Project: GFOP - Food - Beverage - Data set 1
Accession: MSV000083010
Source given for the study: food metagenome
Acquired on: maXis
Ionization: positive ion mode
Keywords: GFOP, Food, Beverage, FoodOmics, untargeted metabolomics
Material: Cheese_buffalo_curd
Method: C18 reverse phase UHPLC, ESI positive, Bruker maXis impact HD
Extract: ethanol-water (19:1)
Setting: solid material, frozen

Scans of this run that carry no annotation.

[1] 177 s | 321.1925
          Peak m/z relative abundance
            70.067                 62
            84.081                333
            85.086                 59
            93.044                 49
           110.071                999
           111.071                 58
           120.079                117
           129.099                 45
           141.100                 50
           166.061                329
           176.118                 65
           178.134                117
           190.134                 62
           197.164                 76
           221.136                 48
           223.158                120
           224.176                 48
           233.141                116
           234.125                172
           235.122                 94
           251.149                153
           263.138                267
           264.140                 47

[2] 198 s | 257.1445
          Peak m/z relative abundance
            70.066                 59
            83.059                 52
            86.097                127
            93.044                 27
           103.053                 66
           110.071                999
           111.071                 84
           120.080                230
           138.063                 29
           149.007                 25
           156.081                 28
           166.062                113
           178.131                 28
           188.140                 31
           217.111                 55
           234.124                 75
           235.119                157
           251.149                 29

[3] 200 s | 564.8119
          Peak m/z relative abundance
            70.067                135
            84.081                 65
            86.097                 46
           101.071                 46
           110.070                 79
           129.100                105
           130.048                115
           147.076                426
           155.091                 41
           181.098                 99
           209.091                 86
           226.120                 40
           227.102                149
           231.124                195
           232.125                 58
           244.129                999
           245.131                133
           266.127                 78
           302.688                 54
           305.137                 36
           323.139                 40
           386.710                 68
           387.213                 39
           408.242                103
           420.740                 98
           421.230                 49
           429.255                192
           429.756                 53
           430.256                 40
           435.741                 45
           436.236                 78
           451.257                 53
           477.779                 58
           518.328                 35
           559.336                 66
           564.811                286

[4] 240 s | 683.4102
          Peak m/z relative abundance
            70.065                 29
           115.085                 41
           143.116                 34
           186.087                 26
           198.123                 98
           226.118                457
           227.121                 45
           268.166                 24
           283.140                279
           284.143                 29
           285.156                 58
           300.166                 53
           354.212                144
           355.216                 33
           365.183                 42
           382.210                359
           383.213                 84
           396.222                 34
           398.239                 26
           416.251                 37
           425.249                 28
           426.241                 34
           453.244                 82
           495.298                 42
           496.274                 77
           497.278                 30
           513.304                999
           514.306                348
           515.308                 52
           524.318                 84
           525.325                 25
           535.291                 40
           552.317                209
           553.318                 60
           622.029                 36
           683.408                135

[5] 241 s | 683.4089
          Peak m/z relative abundance
            70.065                 54
           115.085                 71
           198.123                204
           226.119                750
           226.152                 40
           227.121                101
           243.139                 46
           263.140                 50
           268.162                 45
           283.139                454
           284.142                103
           285.155                 85
           285.191                 38
           300.166                 94
           337.184                 41
           354.216                215
           365.189                 58
           382.208                559
           383.208                 91
           396.219                 39
           398.242                 61
           416.251                 66
           425.257                 54
           426.237                 60
           453.246                121
           495.289                 46
           496.279                150
           513.304                999
           514.307                375
           515.308                 71
           524.323                 93
           552.316                270
           553.313                 86
           622.031                 95
           681.295                111
           683.407                177

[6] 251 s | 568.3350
          Peak m/z relative abundance
            70.066                116
           116.069                 64
           127.085                 49
           133.086                 32
           155.082                116
           169.133                999
           170.137                152
           197.128                528
           198.130                 40
           201.133                 21
           217.133                 44
           226.147                 21
           245.125                 52
           254.150                 41
           268.164                 52
           274.154                 25
           302.150                 50
           310.209                 84
           311.217                 25
           336.204                 29
           337.222                 22
           353.224                 24
           360.193                 39
           367.233                 44
           368.232                 25
           393.221                 46
           394.224                 35
           410.246                 34
           422.255                 23
           450.249                 26
           510.808                 24
           523.334                 22
           524.338                 23
           542.275                 21
           556.292                 54
           568.331                 82

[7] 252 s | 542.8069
          Peak m/z relative abundance
            72.082                193
            89.060                760
           111.043                236
           120.080                412
           129.108                120
           133.088                643
           143.115                309
           147.109                171
           159.095                136
           171.108                180
           177.109                164
           195.125                140
           199.097                186
           204.134                363
           217.103                147
           217.133                999
           227.103                849
           228.104                123
           243.127                191
           245.127                383
           261.133                350
           305.158                222
           326.169                792
           338.690                174
           349.185                296
           351.200                361
           374.176                212
           393.207                326
           437.241                383
           445.248                267
           450.270                204
           460.741                266
           461.252                230
           473.235                237
           477.229                150
           541.267                166

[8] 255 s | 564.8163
          Peak m/z relative abundance
            70.066                212
            89.061                357
           120.079                240
           129.102                162
           133.084                673
           147.079                294
           169.132                238
           177.112                370
           181.091                156
           183.145                247
           195.119                171
           197.131                296
           199.100                331
           211.136                216
           217.103                592
           226.153                221
           227.103                169
           244.126                902
           245.131                184
           261.130                482
           263.138                766
           298.182                208
           305.152                340
           341.182                999
           342.184                283
           349.184                426
           367.231                333
           393.211                512
           395.225                406
           437.238                402
           438.251                167
           481.264                190
           508.309                277
           526.271                552
           542.275                255
           548.280                164

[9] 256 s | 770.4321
          Peak m/z relative abundance
           136.075                316
           147.076                127
           155.083                 99
           183.150                 75
           217.133                525
           218.137                 54
           226.154                159
           227.104                 80
           235.145                221
           244.129                999
           245.129                362
           246.137                 89
           261.124                 63
           263.138                376
           337.223                226
           357.211                 78
           360.191                156
           365.218                291
           426.266                108
           427.271                 52
           440.265                 80
           507.261                 61
           517.305                543
           517.806                450
           518.311                210
           590.371                 64
           591.845                 67
           639.364                351
           639.868                388
           640.369                207
           640.861                 60
           669.398                168
           670.388                107
           720.902                 98
           721.397                 90
           770.435                278

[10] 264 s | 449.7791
          Peak m/z relative abundance
            70.066                140
            72.079                 84
            86.097                354
           115.086                 49
           116.070                134
           118.087                 75
           120.079                 73
           142.096                160
           155.083                 48
           156.096                 56
           157.107                 66
           158.109                 55
           169.107                193
           171.148                 71
           183.151                 99
           197.105                115
           211.143                 48
           214.130                209
           217.135                165
           231.173                 71
           245.128                 80
           278.149                 85
           311.183                 71
           342.182                101
           399.200                 59
           413.231                207
           414.233                 84
           430.256                999
           431.259                275
           432.263                 57
           441.225                146

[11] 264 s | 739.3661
          Peak m/z relative abundance
           120.078                122
           183.148                139
           195.113                130
           212.140                 90
           226.119                 94
           227.105                 84
           244.129                754
           245.129                118
           266.121                 88
           274.117                121
           278.152                 90
           296.161                183
           323.165                168
           341.182                999
           342.186                263
           367.233                152
           377.219                112
           384.167                114
           385.697                 89
           395.227                249
           397.166                101
           420.222                112
           441.208                116
           496.723                186
           497.225                162
           505.313                118
           526.273                203
           527.282                109
           533.305                194
           545.248                149
           559.249                 91
           645.340                 97
           670.274                225
           671.285                 80
           673.336                306
           674.338                196

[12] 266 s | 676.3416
          Peak m/z relative abundance
            70.066                 60
           104.052                 74
           120.080                115
           129.102                 32
           133.085                 39
           166.086                100
           169.134                 55
           181.097                 79
           197.129                 32
           201.105                 74
           209.092                 70
           217.133                136
           226.155                238
           229.100                 77
           245.128                 89
           263.139                999
           264.142                163
           326.172                 58
           358.156                 31
           371.207                 33
           373.222                 32
           374.171                 33
           376.168                168
           377.174                 30
           389.218                 81
           392.180                 26
           417.219                 38
           431.223                 36
           489.234                 35
           536.289                 27
           545.276                 28
           585.334                 30
           588.305                 42
           633.339                 31
           674.354                 69
           676.340                 86

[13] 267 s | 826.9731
          Peak m/z relative abundance
           136.076                331
           147.073                 76
           185.164                289
           213.159                478
           214.163                 80
           217.133                349
           218.137                 77
           233.127                 81
           244.129                999
           245.129                346
           261.120                102
           337.223                120
           365.216                163
           376.224                223
           380.192                 64
           388.185                 65
           408.196                106
           473.271                102
           517.306                378
           517.807                302
           518.307                 72
           590.843                 78
           591.346                 77
           592.347                108
           609.341                 72
           620.343                 97
           639.365                358
           639.866                187
           640.371                 92
           669.393                227
           670.402                 76
           720.899                257
           721.398                186
           721.900                 68
           790.488                115
           826.966                242

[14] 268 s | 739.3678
          Peak m/z relative abundance
            70.067                 67
           120.082                 53
           133.089                 49
           166.086                 86
           167.083                 75
           185.093                 88
           209.092                131
           217.133                249
           218.141                 62
           226.155                207
           233.095                165
           244.129                169
           245.129                212
           261.089                102
           263.138                999
           264.144                154
           326.172                 45
           341.183                300
           342.182                 86
           360.204                 47
           384.172                 44
           389.220                 64
           392.180                 58
           395.225                 68
           470.278                 56
           496.722                 44
           526.269                 92
           533.316                 47
           588.304                 63
           610.826                 73
           611.319                131
           633.338                 86
           670.273                 52
           673.337                 69
           714.380                156
           715.381                 53

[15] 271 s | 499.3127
          Peak m/z relative abundance
            70.066                537
            86.096                862
           155.082                207
           183.148                586
           192.134                170
           211.144                121
           217.130                218
           231.170                672
           239.151                623
           240.157                262
           242.122                141
           245.131                207
           256.175                614
           265.166                999
           274.153                193
           279.160                182
           296.170                311
           313.196                422
           313.692                789
           314.198                284
           327.693                507
           328.187                207
           339.179                262
           341.186                138
           370.239                174
           370.734                159
           384.737                149
           393.217                121
           409.265                132
           410.257                195
           413.229                225

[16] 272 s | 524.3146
          Peak m/z relative abundance
            86.096                105
           120.078                 62
           129.065                 67
           136.076                999
           137.079                 91
           147.077                 55
           197.128                 34
           240.093                 60
           242.150                 52
           249.160                315
           250.163                 44
           258.108                102
           259.111                 51
           271.181                 98
           277.154                 77
           288.203                124
           353.177                 53
           371.192                107
           401.287                 86
           402.289                 52
           514.371                 38
           515.381                 37

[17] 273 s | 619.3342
          Peak m/z relative abundance
           120.080                 22
           125.991                 40
           269.938                 27
           287.948                 16
           289.942                 48
           291.938                 38
           292.920                 18
           311.948                 21
           329.960                 18
           331.955                 76
           333.947                 31
           349.962                 24
           351.960                 67
           353.957                 23
           354.941                 17
           371.971                 24
           373.964                 24
           391.977                 30
           393.970                146
           395.964                 49
           411.979                 22
           413.977                111
           414.967                 22
           415.975                104
           455.985                130
           456.993                 17
           457.983                 49
           475.993                186
           477.990                380
           478.992                 29
           520.004                 18
           540.006                999
           541.008                 77
           558.017                366
           559.018                 26
           602.025                 17

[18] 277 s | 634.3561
          Peak m/z relative abundance
            86.097                 65
            91.056                 15
           119.049                 22
           136.075                999
           137.079                121
           171.108                 19
           175.120                111
           193.097                 44
           199.180                 18
           215.133                 15
           221.092                 64
           242.147                 16
           243.135                 24
           249.160                522
           250.162                 88
           258.107                 23
           271.179                 20
           277.156                165
           278.158                 25
           288.202                 32
           334.175                169
           335.178                 42
           353.184                 18
           371.190                 54
           372.197                 19
           384.262                 18
           401.288                 32
           463.222                 22
           469.245                 66
           470.250                 16
           497.239                 21
           529.344                 86
           530.347                 19
           557.818                 18
           591.288                 18
           634.359                 22

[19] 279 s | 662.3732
          Peak m/z relative abundance
            70.066                120
            86.098                 49
           101.071                 57
           120.080                 87
           195.111                 52
           197.127                 57
           199.107                 92
           209.089                 63
           217.131                117
           229.151                 93
           235.143                 64
           242.148                 44
           245.112                999
           246.115                207
           296.197                106
           297.185                 71
           298.175                284
           299.183                 54
           326.208                116
           342.181                137
           355.159                 87
           369.252                 69
           379.235                 56
           397.245                340
           398.247                 80
           427.265                 85
           455.264                145
           467.204                 44
           468.322                 89
           486.282                 45
           496.313                245
           497.318                 76
           555.338                 61
           583.316                126
           584.328                 45
           622.027                429

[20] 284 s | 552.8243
          Peak m/z relative abundance
            84.045                 43
            86.097                185
           101.072                 54
           129.064                 60
           136.075                763
           137.077                105
           175.118                 37
           193.097                999
           194.099                105
           214.155                 37
           215.141                 66
           221.090                279
           222.095                 67
           228.166                 39
           240.097                 67
           242.146                 40
           243.132                 94
           249.161                 48
           253.168                 71
           258.108                141
           259.114                 35
           271.175                135
           288.203                230
           289.201                 35
           334.176                 85
           335.176                 39
           353.184                 42
           366.247                 36
           371.194                179
           372.196                 38
           384.263                 65
           401.287                184
           402.289                 49
           514.367                175
           515.384                 51
           529.343                 91

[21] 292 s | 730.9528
          Peak m/z relative abundance
            70.066                116
            86.097                139
           136.075                 42
           169.133                999
           170.138                100
           183.148                162
           197.128                782
           198.131                 96
           211.144                152
           229.154                 43
           231.171                187
           302.149                 77
           310.211                193
           311.212                 39
           324.227                 43
           326.207                 87
           367.233                 89
           388.743                 43
           441.308                114
           461.266                 59
           496.806                 58
           497.306                 56
           510.801                187
           511.302                105
           511.804                 42
           559.330                232
           559.830                176
           560.330                 58
           601.873                 42
           602.374                 40
           615.871                262
           616.372                284
           616.877                 92
           672.415                139
           672.916                177
           730.951                460

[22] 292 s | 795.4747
          Peak m/z relative abundance
            70.067                192
            86.097                250
           169.133                260
           181.096                168
           183.148                310
           197.128                174
           199.108                494
           209.091                369
           211.143                427
           227.102                329
           231.170                886
           280.165                566
           281.168                140
           308.160                294
           324.225                167
           326.172                481
           393.248                365
           421.245                180
           439.255                223
           441.309                324
           442.312                130
           478.265                218
           496.275                178
           552.820                139
           567.322                143
           575.323                146
           575.828                124
           614.844                125
           623.851                151
           624.353                144
           680.392                193
           680.894                143
           728.428                120
           736.936                216
           737.436                180
           795.474                999

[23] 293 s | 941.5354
          Peak m/z relative abundance
           136.075                404
           169.133                128
           181.097                286
           183.150                 88
           197.128                150
           211.142                161
           231.170                162
           258.107                124
           264.133                 79
           275.103                126
           292.129                869
           293.131                125
           310.213                106
           324.230                114
           326.170                 85
           421.172                738
           422.176                130
           441.307                310
           615.874                105
           616.374                 91
           617.294                141
           672.914                 74
           730.377                219
           730.952                246
           731.382                103
           731.452                184
           769.414                 85
           795.477                 81
           795.974                 76
           825.953                166
           826.454                171
           826.956                102
           882.495                119
           882.998                125
           883.497                 74
           941.537                999

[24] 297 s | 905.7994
          Peak m/z relative abundance
           147.075                187
           173.128                203
           183.150                258
           201.123                363
           215.136                208
           219.134                999
           296.160                233
           323.170                524
           332.217                379
           392.195                562
           395.232                263
           410.205                326
           441.206                273
           470.298                275
           491.265                318
           496.724                539
           497.224                423
           509.275                313
           526.269                451
           532.765                477
           533.271                406
           533.306                549
           534.308                212
           541.774                271
           545.251                451
           545.751                323
           582.297                388
           588.296                222
           601.794                599
           602.297                259
           602.797                227
           670.275                418
           671.281                252
           673.338                497
           674.345                223
           840.481                297

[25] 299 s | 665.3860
          Peak m/z relative abundance
            70.066                 60
            86.096                118
           101.071                 46
           120.080                 35
           132.097                 39
           136.075                155
           169.131                 53
           181.095                 44
           183.148                108
           195.074                 35
           198.089                 35
           199.181                 90
           211.144                 90
           227.175                 45
           230.114                 43
           231.176                 75
           245.114                 44
           249.163                 65
           258.109                 66
           277.157                 62
           292.129                128
           342.238                 44
           355.168                 57
           405.208                 68
           421.170                 92
           510.806                 38
           518.302                 45
           534.229                 43
           534.262                 51
           558.009                 46
           622.028                999
           623.031                139
           647.336                 39

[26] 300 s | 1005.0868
          Peak m/z relative abundance
           136.075                322
           181.097                121
           197.129                 64
           199.180                222
           211.145                140
           227.176                469
           228.179                 64
           258.108                193
           292.129                379
           342.239                437
           343.242                 83
           390.241                158
           405.213                104
           407.267                113
           421.172                423
           422.173                 78
           484.280                 75
           518.298                267
           519.301                 99
           534.255                163
           619.347                116
           647.339                640
           648.341                230
           681.418                132
           681.918                 99
           799.489                 73
           843.467                110
           891.501                 90
           892.004                 96
           892.506                 67
           939.536                 88
           956.544                179
           957.545                 87
           995.603                158
           996.603                 83
          1005.085                999

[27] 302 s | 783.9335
          Peak m/z relative abundance
            86.096                135
           150.058                 78
           197.128                134
           199.107                390
           227.102                999
           228.104                160
           242.150                103
           245.129                102
           263.143                308
           296.194                103
           297.184                111
           298.177                333
           312.189                 74
           340.187                415
           341.187                121
           342.181                198
           345.716                129
           346.215                106
           355.162                 75
           369.249                 73
           397.246                637
           398.247                138
           427.267                 89
           455.265                258
           468.320                 98
           475.793                 76
           476.290                102
           489.238                695
           490.241                175
           496.313                641
           497.315                259
           539.815                 77
           555.323                 89
           583.324                582
           584.326                226
           684.379                 77

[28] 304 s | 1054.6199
          Peak m/z relative abundance
           136.075                145
           181.096                 50
           199.180                108
           211.144                 74
           227.175                224
           231.170                 63
           258.108                111
           292.129                237
           324.228                 51
           390.239                112
           405.214                 59
           407.265                 80
           421.172                246
           422.175                 48
           441.308                244
           442.310                 75
           518.298                185
           519.298                 52
           534.256                130
           619.345                 97
           647.340                503
           648.344                173
           730.953                 81
           731.452                 57
           843.462                 91
           939.037                120
           939.539                122
           940.040                 70
           941.035                 63
           941.540                 55
           956.545                123
           957.550                 62
           995.580                 74
           996.081                110
           996.584                 64
          1054.621                999

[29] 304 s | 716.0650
          Peak m/z relative abundance
            86.096                489
           136.076                746
           181.097                192
           183.148                 75
           199.180                999
           200.185                160
           227.174                537
           228.178                101
           231.169                197
           249.160                137
           264.131                 76
           292.128                296
           405.213                 76
           559.638                 78
           569.300                 74
           601.318                108
           639.009                 91
           639.348                117
           640.674                 78
           641.014                 93
           677.040                 88
           716.064                530

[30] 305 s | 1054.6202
          Peak m/z relative abundance
           136.075                218
           181.098                 82
           199.179                195
           211.144                108
           227.175                356
           231.169                104
           258.108                187
           292.128                394
           324.228                 80
           390.239                195
           405.214                 89
           407.265                102
           421.172                373
           422.175                 92
           441.307                321
           442.309                 96
           518.297                272
           519.301                 78
           534.258                198
           619.344                139
           647.340                658
           648.342                234
           730.953                105
           731.454                 76
           843.462                130
           844.465                 69
           939.039                139
           939.539                143
           941.039                 73
           941.537                 70
           956.544                147
           957.549                 82
           995.578                 95
           996.079                123
           996.583                 73
          1054.620                999

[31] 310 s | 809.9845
          Peak m/z relative abundance
           120.081                111
           121.091                 44
           197.129                 57
           217.132                 51
           245.132                 61
           279.165                 56
           360.201                 49
           376.218                146
           409.252                 60
           473.278                999
           474.281                419
           475.276                 62
           638.338                 47
           639.353                 58
           751.443                 77

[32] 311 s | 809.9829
          Peak m/z relative abundance
           195.113                 69
           211.143                 54
           245.130                130
           279.166                117
           296.202                 90
           308.201                 39
           342.184                100
           360.194                 40
           376.223                185
           427.270                 54
           473.276                999
           474.191                 42
           474.280                286
           523.816                 41
           573.351                 51
           620.352                 49
           638.350                 42
           639.339                 39
           751.436                 64

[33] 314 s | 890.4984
          Peak m/z relative abundance
            86.096                101
           150.063                100
           169.132                163
           197.129                216
           199.105                169
           227.103                590
           263.140                130
           296.198                205
           332.196                130
           340.188                344
           342.183                331
           395.264                111
           409.247                 97
           453.245                274
           455.268                312
           472.290                163
           486.265                103
           489.237                679
           490.240                154
           542.817                168
           555.334                128
           566.331                740
           567.332                283
           583.323                999
           584.329                327
           602.342                230
           602.842                172
           638.351                168
           682.386                100
           700.408                104
           749.942                 99
           750.439                173
           750.941                 96
           799.466                134
           809.422                214
           810.418                114

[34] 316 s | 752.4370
          Peak m/z relative abundance
            70.066                115
            86.097                482
           120.081                336
           136.075                331
           169.133                283
           183.150                352
           185.165                380
           197.133                125
           211.141                165
           230.111                121
           231.169                813
           233.133                 78
           233.165                891
           234.169                197
           249.164                 89
           258.108                175
           261.159                999
           262.166                133
           277.153                166
           292.130                333
           329.228                 96
           374.245                510
           375.246                117
           405.219                127
           421.175                221
           441.305                166
           442.309                 76
           510.797                 88
           524.324                 89
           534.256                129
           552.282                 78
           665.353                 84
           706.375                 78
           711.411                106
           714.375                178
           715.039                 87

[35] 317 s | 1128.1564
          Peak m/z relative abundance
           120.080                 80
           136.077                 83
           211.144                144
           231.170                126
           233.166                280
           258.109                183
           261.159                781
           262.163                100
           292.130                217
           324.230                101
           374.245                705
           375.249                138
           405.213                256
           421.168                207
           441.304                393
           442.312                114
           509.314                126
           534.254                194
           537.308                180
           554.327                 96
           665.365                303
           666.368                155
           731.453                113
           794.407                497
           795.411                260
           908.009                106
           941.534                112
           990.532                 98
          1012.575                 99
          1013.074                 99
          1069.118                104
          1069.613                209
          1094.671                151
          1103.613                139
          1104.616                 93
          1128.152                999

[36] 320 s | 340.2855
          Peak m/z relative abundance
            69.071                 49
           142.158                999
           143.164                104
           168.178                 63
           340.284                583

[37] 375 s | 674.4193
          Peak m/z relative abundance
           186.065                 20
           201.093                154
           202.095                 45
           245.010                 21
           245.082                999
           246.087                149
           247.080                 59

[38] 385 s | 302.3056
          Peak m/z relative abundance
            88.076                 49
           106.085                 75
           284.294                182
           285.298                 38
           302.304                999

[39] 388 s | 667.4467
          Peak m/z relative abundance
           169.018                 44
           205.041                 63
           335.190                229
           336.192                 69
           353.200                382
           354.201                115
           371.210                477
           372.217                156
           389.219                 79
           463.268                 43
           464.265                 47
           483.256                 58
           622.030                999
           623.036                116
           667.442                 75

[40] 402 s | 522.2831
          Peak m/z relative abundance
            98.985                 74
           106.049                 62
           125.001                 87
           133.100                 52
           173.019                110
           184.072                999
           185.075                 96
           263.231                 78
           337.271                470
           338.274                163
           339.281                 68
           404.317                117
